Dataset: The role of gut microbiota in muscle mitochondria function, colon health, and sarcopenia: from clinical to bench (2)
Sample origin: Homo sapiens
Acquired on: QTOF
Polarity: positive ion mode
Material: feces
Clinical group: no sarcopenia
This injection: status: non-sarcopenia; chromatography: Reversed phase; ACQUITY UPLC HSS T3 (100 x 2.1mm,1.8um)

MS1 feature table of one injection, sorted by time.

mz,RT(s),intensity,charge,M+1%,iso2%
483.406,673,3.0e2,-,-,-
417.299,674,8.7e2,-,-,-
537.282,674,4.5e2,-,-,-
541.449,675,6.6e2,-,-,-
483.380,675,3.7e2,-,-,-
617.415,675,3.3e2,-,-,-
501.376,676,7.3e2,-,-,-
599.262,676,3.4e2,-,-,-
602.423,676,4.0e2,-,-,-
151.096,676,3.4e2,-,-,-
87.044,677,5.2e2,-,-,-
277.253,677,1.3e3,1,23,-
457.349,677,1.3e3,1,28,-
107.967,677,3.6e2,-,-,-
239.148,678,3.7e2,-,-,-
364.342,678,3.9e2,-,-,-
441.300,679,3.0e2,-,-,-
369.297,679,4.0e2,-,-,-
463.281,679,2.8e2,-,-,-
469.329,680,6.5e2,-,-,-
447.346,681,1.0e3,-,-,-
429.333,681,3.9e2,-,-,-
185.115,682,8.9e2,-,-,-
399.308,682,2.8e2,-,-,-
617.415,684,2.9e2,-,-,-
591.258,686,5.6e2,-,-,-
529.889,686,2.4e2,-,-,-
415.320,686,8.7e2,-,-,-
303.269,686,4.6e2,-,-,-
403.281,687,8.9e2,-,-,-
592.266,687,5.1e2,-,-,-
328.321,688,4.9e2,-,-,-
683.319,689,3.9e2,-,-,-
411.363,689,5.1e2,-,-,-
658.508,691,2.9e2,-,-,-
165.091,692,5.8e2,-,-,-
413.324,692,2.5e2,-,-,-
370.295,693,4.1e2,-,-,-
158.964,693,3.5e2,-,-,-
228.197,693,3.0e2,-,-,-
455.322,694,6.8e2,-,-,-
425.304,694,6.4e2,-,-,-
447.287,694,5.2e2,-,-,-
226.181,694,3.4e2,-,-,-
417.335,694,4.0e2,-,-,-
87.044,696,2.7e2,-,-,-
455.313,696,1.1e3,1,30,-
418.342,696,3.7e2,-,-,-
447.306,698,5.1e2,-,-,-
107.967,700,3.2e2,-,-,-
485.359,701,1.1e3,1,39,-
584.472,702,3.2e2,-,-,-
427.356,703,3.2e2,-,-,-
512.414,703,2.4e2,-,-,-
663.453,704,5.5e2,-,-,-
94.041,704,3.3e2,-,-,-
440.336,705,1.4e3,1,30,-
445.292,705,1.3e3,-,-,-
529.889,705,3.3e2,-,-,-
610.181,706,2.7e2,-,-,-
658.507,706,2.5e2,-,-,-
452.393,706,2.4e2,-,-,-
459.346,707,3.6e2,-,-,-
664.456,707,2.5e2,-,-,-
405.297,709,5.0e2,-,-,-
496.418,709,2.9e2,-,-,-
453.333,711,6.2e2,-,-,-
601.419,716,3.7e2,-,-,-
429.333,717,4.0e2,-,-,-
431.352,718,6.0e2,-,-,-
610.182,718,3.6e2,-,-,-
87.044,719,3.4e2,-,-,-
229.140,719,3.2e2,-,-,-
570.915,722,7.1e2,-,-,-
101.071,722,3.8e2,-,-,-
529.890,723,1.3e3,1,41,-
547.901,723,3.1e2,-,-,-
399.308,723,2.6e2,-,-,-
130.159,724,4.6e2,-,-,-
158.964,724,4.1e2,-,-,-
469.328,724,8.4e2,-,-,-
229.141,724,3.3e2,-,-,-
80.948,725,1.2e3,-,-,-
457.349,725,3.2e2,-,-,-
184.889,725,5.9e2,-,-,-
599.408,726,8.1e2,-,-,-
265.112,727,6.7e2,-,-,-
278.955,728,8.7e2,-,-,-
141.040,728,7.2e2,-,-,-
282.013,729,1.0e3,-,-,-
82.998,729,1.0e3,-,-,-
480.978,729,8.8e2,-,-,-
578.958,729,6.7e2,-,-,-
342.960,729,3.8e2,-,-,-
556.965,729,1.2e3,-,-,-
187.064,729,7.1e2,-,-,-
175.028,729,6.1e2,-,-,-
315.007,730,1.3e3,-,-,-
654.944,730,1.2e3,-,-,-
102.969,730,6.0e2,-,-,-
